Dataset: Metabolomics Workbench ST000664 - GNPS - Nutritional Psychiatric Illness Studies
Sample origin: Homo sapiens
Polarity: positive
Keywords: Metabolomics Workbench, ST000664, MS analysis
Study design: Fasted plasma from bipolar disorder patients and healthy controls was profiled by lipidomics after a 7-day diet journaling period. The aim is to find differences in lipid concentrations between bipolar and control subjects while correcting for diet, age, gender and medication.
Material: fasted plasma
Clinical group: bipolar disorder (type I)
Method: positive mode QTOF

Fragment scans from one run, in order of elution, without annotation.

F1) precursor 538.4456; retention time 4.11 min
**large [> 33 %]** 538.4460; 100.1136
**medium [8–33 %]** 223.0648; 497.2693
**small [≤ 8 %]** 521.1203; 83.0870; 505.0971; 497.2937; 104.1078; 283.0459; 281.0490; 281.0643; 207.0394; 196.0409

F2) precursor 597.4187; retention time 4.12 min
**large [> 33 %]** 562.4882
**medium [8–33 %]** 544.4810; 317.1849; 580.5003; 526.4700
**small [≤ 8 %]** 544.5045; 319.1875; 544.4578; 526.4523; 537.3149; 317.1673; 345.2109; 580.4763; 279.2348

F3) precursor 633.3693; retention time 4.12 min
**large [> 33 %]** 195.0355
**medium [8–33 %]** 633.3746; 597.4342; 597.4145
**small [≤ 8 %]** 116.9675; 498.1548; 597.0389; 513.1016; 357.0704; 616.1833; 335.1784; 575.3978; 573.4123; 355.0744

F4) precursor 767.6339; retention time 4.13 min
**large [> 33 %]** 483.3522; 767.6384
**medium [8–33 %]** 750.6080
**small [≤ 8 %]** 175.1313; 233.1765; 117.0925; 291.2207; 481.8451

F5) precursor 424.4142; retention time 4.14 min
**large [> 33 %]** 407.3290; 239.1506; 100.1163; 149.0233; 195.1292; 364.2044; 133.0853
**medium [8–33 %]** 182.9840; 182.9725; 100.1091; 89.0628; 239.1717; 407.3509; 136.9709

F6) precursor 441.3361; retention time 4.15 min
**large [> 33 %]** 441.3412; 383.3060
**medium [8–33 %]** 380.9584; 304.2900; 303.2888; 364.1975; 381.0066; 260.9461; 298.9968; 153.0052
**small [≤ 8 %]** 59.0666; 304.3083; 107.0678; 135.0025

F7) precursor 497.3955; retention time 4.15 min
**large [> 33 %]** 497.3999
**medium [8–33 %]** 59.0624; 184.0732
**small [≤ 8 %]** 104.1073; 184.0939

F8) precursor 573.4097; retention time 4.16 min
**large [> 33 %]** 573.4114; 195.0334; 59.0618
**medium [8–33 %]** 301.2131; 323.2588; 195.0621; 390.9661
**small [≤ 8 %]** 116.9695

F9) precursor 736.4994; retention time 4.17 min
**large [> 33 %]** 736.5086
**medium [8–33 %]** 184.0768; 100.1116
**small [≤ 8 %]** 59.0638; 83.0832

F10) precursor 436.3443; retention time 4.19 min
**large [> 33 %]** 436.3392; 149.0238; 391.2843
**medium [8–33 %]** 419.3213; 249.2051; 418.3755; 278.2039; 419.3661; 294.2124; 278.2344; 316.0052
**small [≤ 8 %]** 383.3105; 376.0205; 419.2905

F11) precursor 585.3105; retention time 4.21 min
**large [> 33 %]** 195.0354
**medium [8–33 %]** 585.3125; 116.9676
**small [≤ 8 %]** 134.9816

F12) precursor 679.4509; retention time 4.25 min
**large [> 33 %]** 679.4501; 619.3989; 604.3882
**medium [8–33 %]** 662.4289; 586.3761; 485.3846; 511.2878; 511.2596
**small [≤ 8 %]** 323.3342; 567.3111; 185.0779; 623.3928; 623.3610; 455.2143

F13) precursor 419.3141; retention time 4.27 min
**large [> 33 %]** 358.9556; 149.0211; 314.9827; 314.9970; 125.0582
**medium [8–33 %]** 384.3338; 195.0279; 255.9764

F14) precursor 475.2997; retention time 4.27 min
**large [> 33 %]** 393.2948
**medium [8–33 %]** 475.2964; 363.1592
**small [≤ 8 %]** 295.1931; 256.9686; 354.9055; 295.1850

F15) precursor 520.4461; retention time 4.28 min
**large [> 33 %]** 485.3702; 377.0901; 503.3024; 89.0607
**medium [8–33 %]** 59.0631

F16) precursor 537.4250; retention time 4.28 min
**large [> 33 %]** 537.4181
**medium [8–33 %]** 59.0619; 195.0367; 342.0179
**small [≤ 8 %]** 417.1506; 327.9679; 195.0643; 282.0529; 281.0583; 520.1508

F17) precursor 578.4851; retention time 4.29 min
**large [> 33 %]** 561.4860
**medium [8–33 %]** 479.3705; 543.4736
**small [≤ 8 %]** 543.4926; 281.2393; 279.2268; 280.2399; 449.3607; 525.4622; 419.3433; 293.2518; 461.3571; 279.2426; 405.3716

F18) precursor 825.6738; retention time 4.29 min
**large [> 33 %]** 541.3931; 825.6698
**medium [8–33 %]** 808.6464; 175.1328
**small [≤ 8 %]** 233.1748; 291.2164; 117.0916; 349.2585

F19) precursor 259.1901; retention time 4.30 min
**large [> 33 %]** 158.0132; 98.9756; 218.0212
**medium [8–33 %]** 259.1892; 217.0157; 241.1557; 199.0413
**small [≤ 8 %]** 224.1226; 224.1871; 116.9864; 242.1604; 181.1275; 181.0097

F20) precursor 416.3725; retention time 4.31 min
**large [> 33 %]** 416.3733
**medium [8–33 %]** 399.2633; 399.3375; 399.2285; 399.3052; 399.1727; 371.3049
**small [≤ 8 %]** 129.0540; 304.0723; 381.3236; 381.3402; 299.1592; 175.0089; 59.0742

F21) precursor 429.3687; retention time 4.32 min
**large [> 33 %]** 59.0628; 429.3682
**medium [8–33 %]** 371.0506
**small [≤ 8 %]** 383.3312; 165.0928; 195.0336

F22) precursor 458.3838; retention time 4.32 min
**large [> 33 %]** 458.3795; 88.0779
**medium [8–33 %]** 441.3233
**small [≤ 8 %]** 89.0625; 121.0619

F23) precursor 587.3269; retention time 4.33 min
**large [> 33 %]** 393.2930; 217.0200
**medium [8–33 %]** 587.3182; 393.0305; 195.0410; 543.0294
**small [≤ 8 %]** 195.0269; 393.3263

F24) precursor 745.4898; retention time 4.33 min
**large [> 33 %]** 219.1740; 745.4836
**medium [8–33 %]** 728.4555
**small [≤ 8 %]** 163.1116; 672.3973; 203.1439

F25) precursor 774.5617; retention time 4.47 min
**large [> 33 %]** 774.5583; 756.5507
**medium [8–33 %]** 184.0731

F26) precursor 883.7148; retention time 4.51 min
**large [> 33 %]** 599.4346; 883.7181; 866.6905
**small [≤ 8 %]** 175.1327; 233.1750; 291.2173; 117.0911; 349.2597; 407.2983

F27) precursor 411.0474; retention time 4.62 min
**large [> 33 %]** 217.0182
**medium [8–33 %]** 411.0496
**small [≤ 8 %]** 109.1020; 393.3834; 338.3453; 232.9805

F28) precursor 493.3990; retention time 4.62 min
**large [> 33 %]** 476.2978; 493.3995; 364.1807
**medium [8–33 %]** 217.0157; 59.0631; 239.0052; 195.0343; 238.9914; 433.0353; 292.8833

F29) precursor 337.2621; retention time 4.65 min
**large [> 33 %]** 279.0929
**medium [8–33 %]** 59.0636; 201.0444; 337.2585
**small [≤ 8 %]** 277.0246; 295.0336; 195.0412; 174.9197; 196.0386; 116.9637; 216.9469; 217.0188; 143.1187; 237.0762

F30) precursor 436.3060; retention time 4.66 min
**large [> 33 %]** 436.3101; 376.2906; 419.1658
**medium [8–33 %]** 419.3136
**small [≤ 8 %]** 149.0243; 374.2728; 394.2947; 127.1489; 419.3447; 71.0885; 418.3373; 315.9965; 153.0566; 419.3643

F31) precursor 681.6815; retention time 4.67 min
**large [> 33 %]** 664.4535
**medium [8–33 %]** 344.3543; 552.3259; 496.2665; 608.3857; 495.2650; 608.4056; 621.4153; 621.4294
**small [≤ 8 %]** 496.2954; 551.3329; 439.1982; 343.2895; 621.4506

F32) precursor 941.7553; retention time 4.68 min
**large [> 33 %]** 657.4758; 941.7602
**medium [8–33 %]** 924.7371
**small [≤ 8 %]** 175.1322; 233.1735; 291.2174; 117.0911; 349.2638; 407.3025

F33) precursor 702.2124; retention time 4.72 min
**large [> 33 %]** 702.2099; 355.0706; 371.1021; 429.0901; 445.1210; 341.0175
**medium [8–33 %]** 223.0649; 297.0855; 281.0497; 266.9984; 667.1727
**small [≤ 8 %]** 315.0937; 324.9875; 207.0303

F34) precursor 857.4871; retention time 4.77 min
**large [> 33 %]** 237.0823
**medium [8–33 %]** 195.0355; 797.4282; 857.4829
**small [≤ 8 %]** 275.0871; 116.9680

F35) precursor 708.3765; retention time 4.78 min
**large [> 33 %]** 708.3774
**medium [8–33 %]** 621.3062; 88.0771
**small [≤ 8 %]** 565.2412; 509.1829; 335.1766; 706.1373; 706.0926

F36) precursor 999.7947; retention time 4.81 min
**large [> 33 %]** 999.8014; 715.5186
**medium [8–33 %]** 982.7719
**small [≤ 8 %]** 175.1339; 233.1743; 291.2168; 349.2589; 117.0900; 644.3087; 407.3136; 465.3294

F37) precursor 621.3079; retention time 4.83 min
**large [> 33 %]** 621.3069; 509.1836; 565.2459
**medium [8–33 %]** 453.1226; 335.1774; 279.1152; 223.0522; 271.2058
**small [≤ 8 %]** 433.1540; 397.0599; 215.1434; 619.3184; 297.1257; 241.0628

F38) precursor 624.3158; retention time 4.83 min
**large [> 33 %]** 624.3182
**medium [8–33 %]** 512.1913; 568.2554; 511.1844
**small [≤ 8 %]** 455.1325; 456.1277; 567.2479; 510.1870; 223.0518; 281.1256; 621.3083; 509.1802; 453.1127; 337.1876

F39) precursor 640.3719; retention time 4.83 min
**large [> 33 %]** 623.3145
**medium [8–33 %]** 511.1916; 567.2544; 510.1896; 566.2522; 455.1292
**small [≤ 8 %]** 622.3131; 454.1269; 336.1819; 280.1184; 337.1850; 223.0524; 279.1148; 509.1843

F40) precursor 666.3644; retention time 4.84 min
**large [> 33 %]** 666.3658; 621.3092
**medium [8–33 %]** 509.1830
**small [≤ 8 %]** 565.2462; 453.1201

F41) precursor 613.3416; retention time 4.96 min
**large [> 33 %]** 195.0364
**medium [8–33 %]** 613.3385; 448.9950
**small [≤ 8 %]** 116.9684; 578.4877; 134.9783; 596.5031; 458.0036; 553.1353

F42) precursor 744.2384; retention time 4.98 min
**large [> 33 %]** 744.2409
**medium [8–33 %]** 184.0767; 59.0625; 489.0581
**small [≤ 8 %]** 682.1364; 727.1390; 714.0177; 429.0979; 619.9203; 725.9027; 709.5353; 633.0547; 506.3658; 429.0751

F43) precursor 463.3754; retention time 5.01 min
**large [> 33 %]** 463.3712; 428.3637; 403.3616
**medium [8–33 %]** 445.3723; 430.0918; 165.0917; 341.0229; 179.0691; 342.0203; 446.3568; 195.0357; 446.1168; 208.0297; 167.0691

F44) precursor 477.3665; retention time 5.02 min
**large [> 33 %]** 477.3689; 59.0629
**medium [8–33 %]** 417.1585
**small [≤ 8 %]** 335.1784; 460.2808; 361.0938; 195.0330; 445.3715; 271.2038; 279.1120; 419.2190; 372.9431; 417.0272; 416.9876

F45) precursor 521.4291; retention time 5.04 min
**large [> 33 %]** 521.4316
**medium [8–33 %]** 59.0629; 417.1572
**small [≤ 8 %]** 195.0340; 417.1783; 305.0409; 165.0339; 445.3712; 519.7616; 504.3243; 147.0235; 223.0529; 361.1061; 116.9709

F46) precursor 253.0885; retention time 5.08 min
**large [> 33 %]** 195.0368; 116.9687; 59.0634
**medium [8–33 %]** 253.0895
**small [≤ 8 %]** 134.9787; 88.9375; 152.9889; 114.9546

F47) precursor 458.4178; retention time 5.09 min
**large [> 33 %]** 458.4196
**medium [8–33 %]** 325.3091; 174.1479
**small [≤ 8 %]** 156.1375; 98.0975; 440.4150; 441.4129; 71.0897; 423.3772; 192.1553; 441.4040; 440.4023

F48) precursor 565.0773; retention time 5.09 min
**large [> 33 %]** 371.0552
**medium [8–33 %]** 195.0376; 329.0081
**small [≤ 8 %]** 310.9997; 509.1843; 268.9528; 565.0809; 268.9424; 252.9603; 116.9674; 353.0534

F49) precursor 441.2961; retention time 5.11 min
**large [> 33 %]** 441.2945
**medium [8–33 %]** 354.3776; 381.0178
**small [≤ 8 %]** 380.9589; 364.2159; 424.2708; 383.3031; 289.2579; 406.2381; 172.9511; 383.3194; 354.3982; 59.0709; 59.0633

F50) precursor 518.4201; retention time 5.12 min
**large [> 33 %]** 100.1110; 421.3588; 483.3611
**medium [8–33 %]** 313.2716
**small [≤ 8 %]** 83.0871

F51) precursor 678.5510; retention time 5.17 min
**large [> 33 %]** 678.5517
**medium [8–33 %]** 184.0728; 185.0761; 186.0778
**small [≤ 8 %]** 187.0791; 660.5263; 676.3575; 675.5341

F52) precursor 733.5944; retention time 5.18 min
**large [> 33 %]** 675.5425; 184.0731
**medium [8–33 %]** 733.5938

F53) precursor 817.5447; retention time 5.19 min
**large [> 33 %]** 817.5517; 688.3932
**medium [8–33 %]** 744.4656; 759.5782; 219.1755; 632.3362; 503.2893; 757.5408; 713.4789; 697.5211
**small [≤ 8 %]** 470.2285; 184.0731; 713.5110; 526.2938

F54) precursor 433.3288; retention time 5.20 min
**large [> 33 %]** 433.3248; 149.0260
**medium [8–33 %]** 71.0871; 275.1593; 293.1672; 141.1668; 195.0456; 85.1060; 127.1495
**small [≤ 8 %]** 238.9958; 57.0723; 289.1984; 275.1786; 238.0781

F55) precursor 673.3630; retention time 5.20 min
**large [> 33 %]** 184.0740; 508.9921
**medium [8–33 %]** 415.0502; 195.0274

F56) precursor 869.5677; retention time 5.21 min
**large [> 33 %]** 675.5439
**medium [8–33 %]** 184.0737; 869.5735

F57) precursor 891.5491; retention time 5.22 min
**large [> 33 %]** 697.5230
**medium [8–33 %]** 638.4526; 891.5601
**small [≤ 8 %]** 514.4588

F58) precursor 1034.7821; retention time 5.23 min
**large [> 33 %]** 697.5209
**medium [8–33 %]** 1034.7870; 638.4565
**small [≤ 8 %]** 697.5629; 638.4260; 698.5532; 514.4426; 840.5813; 993.6798; 974.5030; 972.4818; 514.4658

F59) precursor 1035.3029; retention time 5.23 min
**large [> 33 %]** 697.5233
**medium [8–33 %]** 698.5342; 638.4315; 639.4583; 638.4565; 895.2673; 514.4625; 698.5092; 895.2167
**small [≤ 8 %]** 965.2971; 638.4733; 697.5717; 698.5812; 515.4634

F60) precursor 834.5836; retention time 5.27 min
**large [> 33 %]** 834.5933; 816.5823; 492.4777
**medium [8–33 %]** 236.2375; 510.4889; 774.5138; 474.4655
**small [≤ 8 %]** 264.2705; 654.5294; 462.4688; 254.2487

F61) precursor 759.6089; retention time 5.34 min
**large [> 33 %]** 701.5562; 184.0737
**medium [8–33 %]** 759.6078

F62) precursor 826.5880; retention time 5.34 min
**large [> 33 %]** 808.5864; 826.5938
**medium [8–33 %]** 184.0735
**small [≤ 8 %]** 768.5707

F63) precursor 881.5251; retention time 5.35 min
**large [> 33 %]** 881.5251; 821.5049
**medium [8–33 %]** 723.5406; 718.4058; 823.5635; 304.0182
**small [≤ 8 %]** 664.4770; 702.5659; 822.5320; 762.4373; 799.5327; 687.5358; 569.3752; 621.4664

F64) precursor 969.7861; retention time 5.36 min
**large [> 33 %]** 657.4725; 969.7909
**medium [8–33 %]** 952.7661
**small [≤ 8 %]** 233.1769; 175.1339; 291.2172; 117.0913; 407.2968; 349.2555

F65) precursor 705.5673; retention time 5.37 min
**large [> 33 %]** 705.5640
**medium [8–33 %]** 184.0736; 186.0779
**small [≤ 8 %]** 185.0755; 187.0822; 687.5686; 188.0726; 702.5358; 702.5768; 687.5894; 124.9995; 195.0358; 217.0238

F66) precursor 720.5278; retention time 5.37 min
**large [> 33 %]** 720.5291
**medium [8–33 %]** 500.4826; 518.4927; 690.9935
**small [≤ 8 %]** 680.4373; 184.0729; 461.7934; 280.2623; 519.4903; 262.2582; 661.4584; 346.0139; 703.4479; 501.4933

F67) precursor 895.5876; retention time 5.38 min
**large [> 33 %]** 701.5582
**medium [8–33 %]** 184.0735; 895.5854

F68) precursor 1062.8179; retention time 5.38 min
**large [> 33 %]** 701.5598; 723.5411; 1062.8214
**medium [8–33 %]** 184.0742; 664.4633
**small [≤ 8 %]** 724.5164; 702.5599; 724.5524; 540.4655; 715.5779; 702.5891

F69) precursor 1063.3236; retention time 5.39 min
**large [> 33 %]** 723.5406; 701.5547; 1063.3179; 702.5585; 724.5428
**medium [8–33 %]** 184.0749; 664.4687; 724.5088
**small [≤ 8 %]** 665.4767; 702.5971; 541.4986; 703.5504

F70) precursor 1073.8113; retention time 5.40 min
**large [> 33 %]** 723.5350
**medium [8–33 %]** 1073.8199; 664.4684
**small [≤ 8 %]** 540.4705; 724.5336

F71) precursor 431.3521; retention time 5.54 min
**large [> 33 %]** 431.3579
**medium [8–33 %]** 237.0828; 167.0704; 195.0356
**small [≤ 8 %]** 165.0917; 166.0959; 116.9684; 207.1007; 151.0745; 413.3407; 403.3501; 203.1109; 179.1052; 193.0849

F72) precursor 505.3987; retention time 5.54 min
**large [> 33 %]** 505.4041; 59.0632
**medium [8–33 %]** 445.3685
**small [≤ 8 %]** 447.2869; 195.0397; 470.3708; 392.2292

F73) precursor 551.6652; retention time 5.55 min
**large [> 33 %]** 469.3604
**medium [8–33 %]** 551.6647
**small [≤ 8 %]** 59.0622; 195.0400; 335.2386; 222.1477

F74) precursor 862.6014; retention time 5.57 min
**large [> 33 %]** 804.5479
**medium [8–33 %]** 862.6143; 184.0747
**small [≤ 8 %]** 585.5084; 415.2180; 416.2089; 775.5189; 802.4669; 804.6118

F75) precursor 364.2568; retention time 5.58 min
**large [> 33 %]** 364.2537; 355.2488; 162.9476
**medium [8–33 %]** 329.2638; 170.1324; 347.3014; 170.1212; 347.2106

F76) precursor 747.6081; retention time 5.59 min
**large [> 33 %]** 689.5564; 184.0735
**small [≤ 8 %]** 729.5745; 491.3434

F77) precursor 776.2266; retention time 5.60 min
**large [> 33 %]** 776.2297; 593.4554; 717.4424; 371.1017; 355.0709
**medium [8–33 %]** 445.1212; 184.0738; 429.0896; 281.0528; 503.1123; 741.1934; 341.0208; 266.9969
**small [≤ 8 %]** 223.0646

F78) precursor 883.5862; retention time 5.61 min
**large [> 33 %]** 689.5560
**medium [8–33 %]** 184.0736; 883.5895
**small [≤ 8 %]** 825.5642; 824.5654; 823.4756; 823.5606

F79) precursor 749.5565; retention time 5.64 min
**large [> 33 %]** 749.5522
**medium [8–33 %]** 690.4821; 566.4873
**small [≤ 8 %]** 184.0730; 185.0793; 691.5670; 502.3398; 747.1643; 747.1923; 731.6075

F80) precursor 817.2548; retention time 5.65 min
**large [> 33 %]** 817.2582
**medium [8–33 %]** 730.5399; 219.1784; 59.0631
**small [≤ 8 %]** 800.5427; 758.5753; 184.0720; 730.5031; 800.5161; 179.1071; 605.0271; 195.0349; 582.3547; 470.2278

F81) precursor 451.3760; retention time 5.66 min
**large [> 33 %]** 409.3304; 177.0891; 390.9747; 307.2268; 165.0936; 59.0628; 151.0746; 293.2112
**medium [8–33 %]** 233.1467; 391.3169; 257.1894; 304.8601; 247.1757; 179.1036

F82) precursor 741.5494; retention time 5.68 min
**large [> 33 %]** 741.5465
**medium [8–33 %]** 682.4786; 558.4905
**small [≤ 8 %]** 730.5299; 730.5655; 184.0777; 569.4700; 739.1614; 693.4839; 146.9899; 289.2394; 737.8373; 635.9802; 739.2315

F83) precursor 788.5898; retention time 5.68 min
**large [> 33 %]** 730.5377
**medium [8–33 %]** 184.0736; 788.5928

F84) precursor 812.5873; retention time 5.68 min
**large [> 33 %]** 754.5285; 812.5880
**medium [8–33 %]** 184.0725
**small [≤ 8 %]** 627.5355; 794.6072; 752.5303

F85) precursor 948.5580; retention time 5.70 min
**large [> 33 %]** 754.5364
**medium [8–33 %]** 948.5544; 184.0724
**small [≤ 8 %]** 502.2890; 753.5303; 802.5131; 753.4900; 754.6115

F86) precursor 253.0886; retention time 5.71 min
**large [> 33 %]** 195.0365; 116.9686; 59.0633
**medium [8–33 %]** 253.0884
**small [≤ 8 %]** 134.9786; 152.9889; 114.9530; 88.9384

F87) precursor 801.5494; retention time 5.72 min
**large [> 33 %]** 219.1747; 801.5472
**medium [8–33 %]** 784.5242
**small [≤ 8 %]** 728.4590; 203.1432; 798.9789

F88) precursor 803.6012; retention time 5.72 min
**large [> 33 %]** 219.1748; 220.1781
**medium [8–33 %]** 786.5302; 221.1808
**small [≤ 8 %]** 744.4634; 620.4736; 730.4654; 184.0741; 203.1427

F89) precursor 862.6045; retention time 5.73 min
**large [> 33 %]** 804.5463
**medium [8–33 %]** 862.6063; 184.0743

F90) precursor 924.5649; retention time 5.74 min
**large [> 33 %]** 730.5376
**medium [8–33 %]** 924.5694; 184.0733

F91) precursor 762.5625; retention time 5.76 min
**large [> 33 %]** 762.5582
**medium [8–33 %]** 184.0735; 621.4866; 704.5762
**small [≤ 8 %]** 704.5121; 573.4860; 703.4868; 579.4909; 703.5754; 703.6116; 756.5430; 186.0768; 185.0780; 756.5645
